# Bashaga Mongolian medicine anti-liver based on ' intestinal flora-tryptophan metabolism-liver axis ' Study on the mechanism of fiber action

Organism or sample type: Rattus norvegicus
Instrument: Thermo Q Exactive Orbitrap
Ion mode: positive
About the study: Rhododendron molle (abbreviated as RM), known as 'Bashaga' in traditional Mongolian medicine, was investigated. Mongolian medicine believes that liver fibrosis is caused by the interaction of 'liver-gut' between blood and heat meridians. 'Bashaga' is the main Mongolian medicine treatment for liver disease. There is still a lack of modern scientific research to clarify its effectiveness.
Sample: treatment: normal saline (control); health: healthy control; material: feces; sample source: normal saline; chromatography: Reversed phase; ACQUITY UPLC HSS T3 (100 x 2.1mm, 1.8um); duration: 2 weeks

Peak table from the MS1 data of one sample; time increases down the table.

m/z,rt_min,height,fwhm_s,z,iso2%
473.309,7.81,5.6e5,9,-,-
255.232,7.81,5.3e5,13,-,-
259.206,7.81,5.0e5,13,-,-
387.290,7.81,3.6e5,22,-,-
145.101,7.81,3.2e5,11,-,-
217.195,7.81,3.2e5,13,-,-
229.195,7.81,2.8e5,9,-,-
511.304,7.81,2.7e5,24,-,-
177.128,7.81,2.6e5,7,-,-
719.448,7.81,2.3e5,41,-,-
681.336,7.81,2.1e5,11,-,-
369.315,7.81,2.0e5,9,-,-
130.154,7.81,1.9e5,68,-,-
273.222,7.81,1.8e5,11,-,-
191.107,7.81,1.8e5,65,-,-
395.331,7.81,1.7e5,20,-,-
477.321,7.81,1.6e5,48,-,-
471.311,7.81,1.6e5,37,-,-
160.984,7.81,1.5e5,126,-,-
291.196,7.81,1.4e5,67,-,-
200.013,7.81,1.3e5,76,-,-
359.295,7.85,1.5e6,7,-,-
175.148,7.85,9.6e5,11,-,-
485.362,7.85,8.3e5,9,-,-
544.338,7.85,6.4e5,9,-,-
161.133,7.85,5.7e5,13,-,-
415.304,7.85,5.5e5,9,-,-
207.175,7.85,5.3e5,13,-,-
231.175,7.85,4.9e5,11,-,-
133.101,7.85,4.7e5,11,-,-
513.356,7.85,4.2e5,13,-,-
149.133,7.85,4.1e5,22,-,-
163.148,7.85,3.8e5,17,-,-
221.154,7.85,3.6e5,13,-,-
147.117,7.85,3.3e5,13,-,-
135.117,7.85,3.2e5,22,-,-
119.086,7.85,3.2e5,13,-,-
515.372,7.85,3.1e5,15,-,-
173.133,7.85,3.1e5,11,-,-
159.117,7.85,2.9e5,13,-,-
191.180,7.85,2.6e5,17,-,-
165.128,7.85,2.5e5,24,-,-
148.133,7.85,2.2e5,28,-,-
217.159,7.85,2.1e5,17,-,-
131.086,7.85,2.0e5,13,-,-
515.335,7.85,2.0e5,17,-,-
804.531,7.85,1.8e5,11,-,-
403.285,7.85,1.4e5,17,-,-
716.443,7.88,2.0e6,11,1,10
365.269,7.88,2.0e6,9,-,-
245.227,7.88,1.4e6,17,-,-
407.331,7.88,8.9e5,11,1,-
466.369,7.88,8.4e5,7,-,-
487.340,7.88,4.9e5,9,-,-
679.476,7.88,4.6e5,11,-,-
786.448,7.88,4.5e5,24,1,-
721.398,7.88,3.2e5,11,-,-
447.347,7.88,2.8e5,20,-,-
397.311,7.88,2.7e5,13,-,-
407.316,7.88,2.5e5,22,-,-
433.332,7.88,2.5e5,37,-,-
151.112,7.88,2.4e5,26,-,-
383.295,7.88,2.2e5,13,-,-
199.170,7.88,2.0e5,15,-,-
489.320,7.88,1.8e5,15,-,-
389.269,7.88,1.6e5,17,-,-
430.340,7.88,1.4e5,17,-,-
791.403,7.88,1.3e5,13,-,-
249.185,7.92,1.9e6,9,-,-
305.211,7.92,4.2e5,9,-,-
482.361,7.92,3.4e5,9,-,-
373.238,7.92,2.7e5,15,-,-
301.217,7.92,1.4e5,17,-,-
608.432,7.96,8.6e5,9,-,-
440.359,7.96,7.8e5,9,-,-
179.143,7.96,6.8e5,11,-,-
484.385,7.96,5.9e5,9,-,-
265.180,7.96,3.4e5,11,-,-
312.363,7.96,2.5e5,17,-,-
109.522,7.99,1.2e6,152,-,-
396.332,7.99,1.0e6,7,-,-
267.232,7.99,5.5e5,22,1,-
674.469,7.99,3.0e5,9,-,-
471.347,7.99,2.9e5,11,-,-
379.306,7.99,2.7e5,9,-,-
690.404,7.99,2.6e5,24,-,-
345.706,7.99,2.2e5,35,-,-
186.222,7.99,1.7e5,87,-,-
431.353,7.99,1.6e5,35,-,-
309.243,8.03,1.0e6,39,1,-
441.301,8.03,9.3e5,11,1,-
455.316,8.03,9.1e5,9,-,-
335.280,8.03,7.1e5,9,-,-
291.253,8.03,5.8e5,9,-,-
377.269,8.03,3.2e5,20,-,-
197.154,8.03,3.1e5,13,-,-
312.253,8.03,2.8e5,13,-,-
437.305,8.03,1.5e5,33,-,-
311.258,8.07,1.8e6,17,1,-
330.264,8.07,1.7e6,9,-,-
341.284,8.07,6.6e5,9,-,-
280.235,8.07,3.4e5,11,-,-
630.442,8.07,3.1e5,9,-,-
389.249,8.07,2.9e5,81,-,-
499.340,8.07,2.0e5,11,-,-
394.204,8.07,1.9e5,24,-,-
100.012,8.07,1.3e5,65,-,-
227.164,8.07,1.3e5,22,-,-
317.209,8.10,1.4e6,9,1,-
464.314,8.10,1.2e6,9,1,-
278.220,8.10,9.5e5,20,-,-
586.416,8.10,7.2e5,7,-,-
293.248,8.10,5.6e5,13,-,-
355.178,8.10,3.8e5,11,-,-
329.269,8.10,3.2e5,11,-,-
357.173,8.10,1.6e5,15,-,-
285.243,8.10,1.3e5,22,-,-
322.274,8.14,6.7e5,7,-,-
717.396,8.14,5.7e5,22,1,-
421.235,8.14,1.4e5,9,-,-
397.383,8.17,1.4e6,26,1,-
498.283,8.17,1.3e6,11,1,-
475.327,8.17,3.6e5,15,-,-
389.750,8.17,1.8e5,24,-,-
614.412,8.17,1.5e5,9,-,-
375.290,8.17,1.4e5,13,-,-
443.316,8.17,1.3e5,15,-,-
409.332,8.21,1.5e6,9,1,-
484.343,8.21,9.6e5,7,-,-
410.350,8.21,7.7e5,11,-,-
542.390,8.21,6.5e5,9,-,-
391.321,8.21,6.3e5,11,-,-
200.228,8.21,5.2e5,87,-,-
481.293,8.21,5.1e5,11,1,-
225.091,8.21,4.5e5,9,-,-
501.356,8.21,4.0e5,24,-,-
316.183,8.21,3.2e5,28,-,-
739.377,8.21,2.4e5,13,-,-
365.136,8.21,1.9e5,9,-,-
367.263,8.21,1.9e5,9,-,-
461.363,8.21,1.6e5,17,-,-
163.076,8.21,1.5e5,15,-,-
632.362,8.21,1.3e5,37,-,-
405.300,8.25,1.4e6,6,-,-
498.364,8.25,1.1e6,15,-,-
427.282,8.25,9.1e5,6,-,-
453.319,8.25,4.4e5,9,-,-
209.096,8.25,2.4e5,20,-,-
166.983,8.25,1.5e5,89,-,-
467.278,8.25,1.3e5,15,-,-
357.279,8.28,1.6e6,15,1,-
249.185,8.28,9.8e5,9,-,-
306.279,8.28,6.9e5,13,-,-
478.293,8.28,6.2e5,13,-,-
407.331,8.28,6.0e5,11,-,-
371.295,8.28,5.7e5,9,-,-
508.377,8.28,3.0e5,9,-,-
510.334,8.28,2.8e5,9,-,-
155.991,8.28,2.7e5,72,-,-
601.333,8.28,1.9e5,15,-,-
125.965,8.28,1.8e5,56,-,-
339.269,8.28,1.7e5,11,-,-
391.285,8.28,1.6e5,50,-,-
403.285,8.28,1.6e5,13,-,-
429.300,8.28,1.5e5,30,-,-
489.358,8.28,1.5e5,20,-,-
323.222,8.28,1.4e5,13,-,-
146.060,8.32,1.5e6,13,-,-
497.324,8.32,1.1e6,13,1,-
192.066,8.32,1.0e6,13,-,-
548.338,8.32,5.1e5,11,-,-
209.190,8.32,4.2e5,6,-,-
588.330,8.32,3.5e5,9,1,-
566.348,8.32,3.1e5,11,-,-
549.341,8.32,3.0e5,11,-,-
844.490,8.32,2.3e5,26,-,-
174.055,8.32,2.0e5,11,-,-
481.329,8.32,1.8e5,9,-,-
148.133,8.32,1.5e5,13,-,-
349.235,8.35,1.9e6,20,1,-
454.338,8.35,1.1e6,11,1,-
421.347,8.35,6.7e5,11,-,-
363.290,8.35,4.8e5,9,-,-
760.505,8.35,2.6e5,15,-,-
267.979,8.35,1.3e5,50,-,-
157.994,8.35,1.3e5,76,-,-
383.295,8.39,2.0e6,9,-,-
177.164,8.39,1.3e6,11,-,-
774.485,8.39,9.6e5,13,1,-
369.279,8.39,9.2e5,7,-,-
387.290,8.39,7.9e5,11,-,-
247.170,8.39,6.9e5,9,-,-
399.272,8.39,6.6e5,7,-,-
374.727,8.39,4.0e5,74,-,-
413.342,8.39,3.7e5,32,-,-
359.279,8.39,3.6e5,15,-,-
251.164,8.39,3.4e5,11,-,-
233.154,8.39,3.3e5,9,-,-
187.149,8.39,2.9e5,9,-,-
485.309,8.39,2.2e5,15,-,-
